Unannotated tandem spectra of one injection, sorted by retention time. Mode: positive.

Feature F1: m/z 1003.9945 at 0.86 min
[87.0725/0.05,342.8884/0.11,391.0963/0.17,438.0463/0.13,498.9944/0.05,518.1500/0.09,520.7431/0.15,631.7048/0.09,645.0079/0.07,657.9835/0.10,703.9005/0.09,786.0518/0.07,791.5903/0.18,797.7460/0.14,797.9406/0.09,902.0032/0.09,943.9885/1.00,944.9922/0.22,956.7718/0.08,985.9567/0.10]

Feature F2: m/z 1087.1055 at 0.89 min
[151.0121/0.03,166.0872/0.12,167.0428/0.06,167.0858/0.04,168.0384/0.08,216.0849/0.05,269.9332/0.06,299.9257/0.04,321.9439/0.04,348.9862/0.04,350.9794/0.04,431.9492/0.03,451.9572/0.05,462.0037/0.04,523.9595/0.04,565.0315/0.06,644.0011/0.03,789.7918/0.03,790.0112/0.08,884.6331/0.03,901.9919/0.03,922.0089/1.00,923.0109/0.24,924.0228/0.09,979.5290/0.04,998.0178/0.04]

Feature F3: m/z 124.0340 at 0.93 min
[81.0699/0.12,124.0373/1.00]

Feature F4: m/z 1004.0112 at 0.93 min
[84.0806/0.39,244.0491/0.12,290.0282/0.15,319.0811/0.10,385.2368/0.12,398.9670/0.14,472.8484/0.15,509.8870/0.13,550.1857/0.03,567.7136/0.05,634.9340/0.10,644.0204/0.12,658.6509/0.10,902.0115/0.13,917.6199/0.08,921.9964/0.11,943.8627/0.11,943.9990/1.00,945.0312/0.09]

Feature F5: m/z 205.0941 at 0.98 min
[178.0112/0.09,188.0718/1.00,189.0749/0.12,205.0958/0.52]

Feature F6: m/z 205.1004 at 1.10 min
[116.9779/0.07,159.9902/0.04,162.9691/0.04,165.1202/0.06,186.9540/0.07,188.0702/1.00,189.0722/0.17,190.0760/0.05,205.0999/0.16]

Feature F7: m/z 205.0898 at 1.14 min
[115.0425/0.12,145.9365/0.15,160.0709/0.11,165.0293/0.07,169.0937/0.10,188.0709/1.00,189.0757/0.21,189.1116/0.04,190.8917/0.08]

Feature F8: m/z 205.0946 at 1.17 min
[159.0897/0.05,163.9321/0.03,165.1117/0.05,176.0102/0.10,188.0711/1.00,189.0730/0.11,205.0947/0.34]

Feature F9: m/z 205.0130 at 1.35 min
[118.0674/0.06,123.0785/0.09,142.0858/0.09,146.0546/0.08,159.0901/0.13,169.0940/0.06,172.0974/0.04,188.0707/1.00,189.0785/0.20]

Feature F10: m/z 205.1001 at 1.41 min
[97.9957/0.06,124.0835/0.04,146.0603/0.14,159.0925/0.06,188.0703/1.00,189.0721/0.14,205.0968/0.33]

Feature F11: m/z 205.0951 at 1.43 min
[114.0931/0.06,144.0767/0.06,146.0630/0.07,159.0946/0.12,165.1093/0.05,169.0903/0.07,187.0961/0.05,187.1126/0.07,188.0704/1.00,189.0755/0.13,205.0980/0.29]

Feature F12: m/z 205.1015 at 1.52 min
[146.0527/0.09,160.0934/0.06,170.0624/0.11,186.0899/0.05,186.9595/0.04,188.0689/1.00,189.0744/0.15,195.9080/0.05,203.1040/0.03]

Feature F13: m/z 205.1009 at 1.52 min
[146.0581/0.06,159.0937/0.04,170.0618/0.06,188.0717/1.00,189.0699/0.11]

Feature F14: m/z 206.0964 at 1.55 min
[145.0905/0.04,146.0595/0.16,159.0910/0.08,160.0877/0.05,165.1081/0.05,177.9887/0.05,188.0702/1.00,189.0727/0.14,197.0251/0.04]

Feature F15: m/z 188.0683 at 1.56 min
[143.9917/0.11,162.0089/0.14,172.0382/0.10,181.9491/0.10,188.0718/1.00]

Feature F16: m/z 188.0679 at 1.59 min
[115.9996/0.09,129.0985/0.12,142.9668/0.09,146.0582/0.14,147.9907/0.07,166.9786/0.09,181.9489/0.06,188.0699/1.00]

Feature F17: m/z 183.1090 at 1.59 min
[97.9673/0.11,98.9618/0.11,108.0460/0.12,113.9610/0.12,115.9793/0.09,131.9751/0.16,135.8336/0.04,138.9959/0.10,141.9562/0.20,159.9685/1.00,160.0211/0.04,161.9707/0.13,165.0200/0.08,174.9669/0.18,177.9757/0.20]

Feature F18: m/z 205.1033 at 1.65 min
[85.1009/0.03,118.0654/0.05,132.0829/0.04,146.0607/0.16,159.0918/0.07,176.0133/0.03,188.0687/1.00,189.0759/0.14]

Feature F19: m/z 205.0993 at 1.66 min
[144.0817/0.06,146.0607/0.07,159.0910/0.21,187.9870/0.05,188.0700/1.00,189.0733/0.14,189.1153/0.04,205.0987/0.20]

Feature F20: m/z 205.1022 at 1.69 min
[115.0886/0.04,118.0673/0.05,119.0697/0.03,132.0835/0.04,146.0595/0.13,159.0955/0.04,160.0916/0.04,188.0691/1.00,189.0740/0.08]

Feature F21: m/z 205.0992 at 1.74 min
[146.0590/0.17,160.0940/0.04,188.0701/1.00,189.0752/0.17,205.0960/0.24]

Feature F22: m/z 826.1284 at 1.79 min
[188.0692/0.26,205.0999/0.39,455.9853/0.11,572.9909/0.12,601.9789/0.08,622.0295/1.00,623.0140/0.07,624.0344/0.07,654.9257/0.04,664.8978/0.06,675.9417/0.08,679.0057/0.07,688.0346/0.11,691.0032/0.07]

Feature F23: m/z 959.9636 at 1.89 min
[235.0856/0.11,329.9757/0.05,434.8864/0.08,445.0940/0.11,504.1070/0.21,515.8417/0.12,606.0828/0.14,609.9329/0.17,644.8668/0.05,703.9451/0.17,789.9919/0.11,859.1931/0.07,866.7757/0.13,924.7897/0.14,958.0134/0.14,959.9731/1.00]

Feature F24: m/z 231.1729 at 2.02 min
[97.0628/0.03,158.9554/0.10,162.9614/0.07,185.1614/0.06,210.0343/0.04,231.1697/1.00]

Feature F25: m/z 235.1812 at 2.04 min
[86.0929/0.16,125.0334/0.30,155.0735/0.15,162.0005/0.22,192.9465/0.09,199.1029/0.11,207.0561/0.16,210.9526/0.10,212.8901/0.14,217.1095/0.21,219.2033/0.06,226.9846/0.16,228.9576/0.18,230.9562/0.17,231.9322/0.12,235.1825/1.00]

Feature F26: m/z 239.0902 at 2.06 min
[96.0876/1.00,137.1290/0.69,196.9934/0.78,198.9544/0.92,221.0596/0.34,221.1633/0.95]

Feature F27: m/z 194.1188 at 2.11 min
[149.1388/0.21,152.1109/0.16,171.0470/0.26,179.0848/0.18,194.1202/1.00]

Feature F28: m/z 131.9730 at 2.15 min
[89.9379/0.76,131.9770/1.00]

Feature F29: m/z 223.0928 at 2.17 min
[80.9479/0.10,131.9697/0.06,159.9692/0.13,169.0473/0.12,176.9884/0.06,177.9818/0.05,180.0142/0.06,201.9395/0.04,205.0848/0.06,223.0964/1.00]

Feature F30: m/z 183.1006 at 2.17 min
[97.9348/0.15,113.9618/0.19,114.0776/0.15,125.0612/0.19,159.9688/1.00,165.0472/0.20,167.0193/0.20,177.9806/0.23,183.0985/0.62]

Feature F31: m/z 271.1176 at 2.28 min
[140.9622/0.14,171.1031/0.11,182.9951/0.07,185.0627/0.15,209.7580/0.04,209.8905/0.02,211.1289/0.11,228.1200/0.08,229.1154/0.19,237.0774/0.15,247.2246/0.08,271.1191/1.00]

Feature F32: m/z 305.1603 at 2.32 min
[285.0085/0.05,285.2785/0.27,305.1559/1.00]

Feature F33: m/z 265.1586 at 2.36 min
[136.0736/0.50,139.9751/0.83,166.0832/0.79,186.0889/1.00,201.9780/0.37,205.0820/0.60,229.1122/0.71,231.0694/0.36,240.9081/0.57,243.1048/0.83,244.0256/0.46,254.0748/0.46]

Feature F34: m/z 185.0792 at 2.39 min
[107.0514/0.12,144.9913/0.16,160.9614/0.10,163.1142/0.21,168.0794/0.32,179.9842/0.12,185.0786/1.00]

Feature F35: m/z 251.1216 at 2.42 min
[153.0499/0.21,157.0672/0.60,173.0186/0.52,177.1271/0.69,217.1061/0.76,222.0490/0.69,223.1011/1.00]

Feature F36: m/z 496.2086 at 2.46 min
[133.0474/0.09,185.0789/1.00,186.0880/0.06,195.0979/0.10,201.0030/0.04,204.0708/0.08,207.0960/0.11,209.0750/0.10,210.0856/0.10,221.0867/0.10,223.0323/0.04,227.0918/0.07,228.0977/0.04,243.1199/0.06,251.0922/0.06,251.1282/0.07,263.0943/0.03,264.0923/0.07,265.1285/0.07,272.8948/0.03,281.0998/0.09,282.1142/0.09,299.1119/0.08,317.1217/0.17,329.0934/0.05,347.1327/0.21,367.0143/0.07,369.0714/0.08,375.1931/0.10,396.0677/0.07,436.0692/0.05,438.2154/0.06,445.9916/0.05,453.9512/0.05,476.3222/0.05,493.2564/0.06]

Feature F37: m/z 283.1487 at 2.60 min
[181.0880/0.18,200.0612/0.14,242.1277/0.16,257.0382/0.15,265.1402/0.33,265.2744/0.05,267.1388/0.10,270.1496/0.16,275.0867/0.11,281.1332/0.13,283.1516/1.00]

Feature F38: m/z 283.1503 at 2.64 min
[111.0812/0.13,123.0842/0.10,129.1035/0.12,131.0277/0.17,184.0903/0.08,194.1053/0.12,246.8914/0.17,247.1351/0.08,247.2468/0.12,249.1191/0.11,265.1457/0.11,265.2597/0.15,281.1361/0.11,283.1499/1.00]

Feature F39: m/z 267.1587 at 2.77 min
[122.0262/0.10,167.1043/0.09,181.0113/0.09,189.1278/0.11,214.9907/0.07,215.1033/0.07,229.0431/0.11,239.1236/0.05,249.1175/0.04,249.2062/0.09,251.1972/0.07,265.0963/0.06,267.1550/1.00]

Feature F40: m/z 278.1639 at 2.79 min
[86.0938/0.06,105.0676/0.07,119.0507/0.13,120.0794/0.10,161.0581/0.09,166.0870/0.06,173.1179/0.11,205.0111/0.10,205.1160/0.09,213.0029/0.09,220.1196/0.08,225.1497/0.10,229.9970/0.10,231.1225/0.12,232.1349/0.08,248.1196/0.13,260.1553/0.10,262.1435/0.06,278.1623/1.00]

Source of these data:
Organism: Homo sapiens
Acquired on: maXis
Preparation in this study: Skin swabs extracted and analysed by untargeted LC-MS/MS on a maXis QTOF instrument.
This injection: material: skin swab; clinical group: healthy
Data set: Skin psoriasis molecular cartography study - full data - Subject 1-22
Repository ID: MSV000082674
